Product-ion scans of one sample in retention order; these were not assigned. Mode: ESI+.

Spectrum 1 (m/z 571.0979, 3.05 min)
strong (>30%): 301.0725
medium (5-30%): 293.0134 302.0748 303.0733
weak (<5%): 156.0126 226.0321 294.0151 300.9881 319.0843 363.0118

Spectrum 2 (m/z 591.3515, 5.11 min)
strong (>30%): 278.1902
medium (5-30%): 233.1315 279.1923
weak (<5%): 234.1356 280.1943

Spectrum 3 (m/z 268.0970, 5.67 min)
strong (>30%): 184.1111 212.1070 268.0963
medium (5-30%): 185.1176
weak (<5%): 184.0772 196.1109 213.1111

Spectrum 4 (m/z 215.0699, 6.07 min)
strong (>30%): 184.1111 212.1062
medium (5-30%): 103.0069 121.0175 139.0279 185.1134 196.1120 213.1103
weak (<5%): 128.0613 156.0770

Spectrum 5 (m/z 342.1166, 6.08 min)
strong (>30%): 268.0961 334.0955
medium (5-30%): 212.1055 269.0993 286.1069 298.0743 314.0867 316.0852 319.1018 328.1009 333.1140 335.0968 342.1165
weak (<5%): 315.0851

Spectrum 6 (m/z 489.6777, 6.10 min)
strong (>30%): 328.1009 342.1166
medium (5-30%): 268.0958 314.0852 319.0971 333.1125 334.0981 343.1195 388.1057 489.6776
weak (<5%): 269.0992 305.0822 316.0850 329.1029

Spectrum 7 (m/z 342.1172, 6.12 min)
strong (>30%): 268.0962 334.0957
medium (5-30%): 184.1110 212.1039 269.0960 286.1068 298.0707 314.0833 316.0810 319.1003 328.1028 333.1067 335.0953 342.1168

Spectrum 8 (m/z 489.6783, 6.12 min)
strong (>30%): 328.1021 333.1122 342.1163
medium (5-30%): 268.0958 269.1005 314.0845 319.0989 329.1049 334.0974 343.1194 388.1087 489.6768
weak (<5%): 305.0849 344.1137

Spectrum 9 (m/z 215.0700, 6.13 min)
strong (>30%): 162.0927 184.1114 212.1067
medium (5-30%): 56.9708 121.0179 190.0852 213.1099

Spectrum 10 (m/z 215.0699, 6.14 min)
strong (>30%): 184.1120 212.1090
medium (5-30%): 84.9617 103.0089

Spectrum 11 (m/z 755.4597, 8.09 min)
strong (>30%): 184.0733
medium (5-30%): 755.4486
weak (<5%): 575.5110 629.5678

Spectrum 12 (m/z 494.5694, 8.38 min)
strong (>30%): 494.5662
medium (5-30%): 363.1747 441.2193
weak (<5%): 307.1071 364.1760 419.2297

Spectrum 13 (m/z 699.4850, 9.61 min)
strong (>30%): 384.3263 575.5038
medium (5-30%): 183.0414 239.2375 313.2737 385.3283 401.3521 576.5078 665.5990 666.5984 699.4778
weak (<5%): 263.2347 337.2783 402.3553

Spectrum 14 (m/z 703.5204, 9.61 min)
strong (>30%): 384.3261 575.5040 576.5073
medium (5-30%): 183.0421 239.2354 263.2359 313.2732 337.2738 385.3289 401.3531 402.3575 577.5090 665.5947 666.6010

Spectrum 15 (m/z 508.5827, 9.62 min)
strong (>30%): 508.5811
medium (5-30%): 506.5674

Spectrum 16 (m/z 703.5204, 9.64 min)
strong (>30%): 575.5040 576.5074
medium (5-30%): 183.0410 239.2357 263.2374 313.2745 384.3269 401.3517 577.5120
weak (<5%): 95.0856 123.1168 337.2741 385.3290 665.5986

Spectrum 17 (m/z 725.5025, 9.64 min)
strong (>30%): 148.9979 575.5021 597.4863 598.4877 723.4940 723.5972
medium (5-30%): 167.0067 467.2549 551.5048 552.5051 576.5073 599.4973 601.5158 725.4976

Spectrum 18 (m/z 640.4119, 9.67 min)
strong (>30%): 640.4079
medium (5-30%): 617.4103 617.9001 618.3988

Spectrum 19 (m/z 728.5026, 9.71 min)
strong (>30%): 601.5200 728.4935
medium (5-30%): 148.9965 150.0016 263.2368 553.5092 577.5111 599.4987 600.5016 602.5291 603.5255 725.4974 726.5097
weak (<5%): 95.0869

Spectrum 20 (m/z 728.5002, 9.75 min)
strong (>30%): 601.5193 728.4991
medium (5-30%): 148.9971 553.5132 599.4924 600.5060 602.5209 603.5319 725.5010
weak (<5%): 95.0877 135.1148 263.2352 598.4788 726.4968

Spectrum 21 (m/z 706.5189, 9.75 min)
strong (>30%): 576.5072 577.5108
medium (5-30%): 109.1004 115.0805 117.0919 157.1196 175.1360 240.2398 575.5007 578.5134 579.5350 580.5316

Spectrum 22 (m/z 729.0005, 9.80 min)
strong (>30%): 601.5214 602.5245 727.4894 728.9958
medium (5-30%): 148.9977 263.2355 337.2734 577.5086 599.4981 600.4994 603.5353 604.5328 605.5620 725.5005

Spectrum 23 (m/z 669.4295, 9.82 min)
strong (>30%): 669.4318
medium (5-30%): 87.0443 573.4912 575.5056 622.0240 646.4294 646.9319 667.4037
weak (<5%): 647.4236

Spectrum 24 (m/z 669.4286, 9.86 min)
strong (>30%): 669.4291
medium (5-30%): 575.5044 622.0229 646.4238 646.9055 667.3983
weak (<5%): 329.1057

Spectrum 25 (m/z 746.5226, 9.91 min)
strong (>30%): 148.9977 195.0022 575.5045 577.5153
medium (5-30%): 175.1327 184.0704 389.2519 447.3051 576.5072 578.5176 601.5197 603.5342 623.5092 743.4717

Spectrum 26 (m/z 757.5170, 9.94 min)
strong (>30%): 184.0731 757.5198
medium (5-30%): 185.0760 337.1676 575.5014 576.5093 755.4517
weak (<5%): 125.0013 183.0402 339.1639 629.5477 630.5541 631.5658 632.5631

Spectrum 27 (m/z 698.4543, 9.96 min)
strong (>30%): 575.5035
medium (5-30%): 183.0412 239.2350 263.2357 313.2740 337.2753 576.5067 698.4499
weak (<5%): 95.0867 109.1012 123.1169 161.1342 573.4844 577.5104

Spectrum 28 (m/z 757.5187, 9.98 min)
strong (>30%): 184.0731 757.5179
medium (5-30%): 575.5018 576.5060 629.5506 755.4561
weak (<5%): 86.0972 185.0768 313.2734 337.1638 339.1589 630.5594 631.5618 632.5682

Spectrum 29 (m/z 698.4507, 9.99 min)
strong (>30%): 575.5038
medium (5-30%): 183.0423 263.2372 313.2727 337.2730 576.5064 698.4515
weak (<5%): 95.0865 109.1008 123.1156 239.2371 573.4878 577.5106

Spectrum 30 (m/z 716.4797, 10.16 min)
strong (>30%): 575.5038 576.5085
medium (5-30%): 123.1174 183.0413 263.2396 313.2715 573.4931 577.5123 589.5128
weak (<5%): 109.1031 157.1237 203.1288 475.2845 549.4881

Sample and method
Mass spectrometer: maXis
Preparation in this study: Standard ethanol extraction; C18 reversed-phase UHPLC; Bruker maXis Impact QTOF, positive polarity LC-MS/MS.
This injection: run type: standard; material: standard mix; method: C18 RP-UHPLC, positive mode, maXis Impact
Project: GFOP - Food - Plate11 grain nut
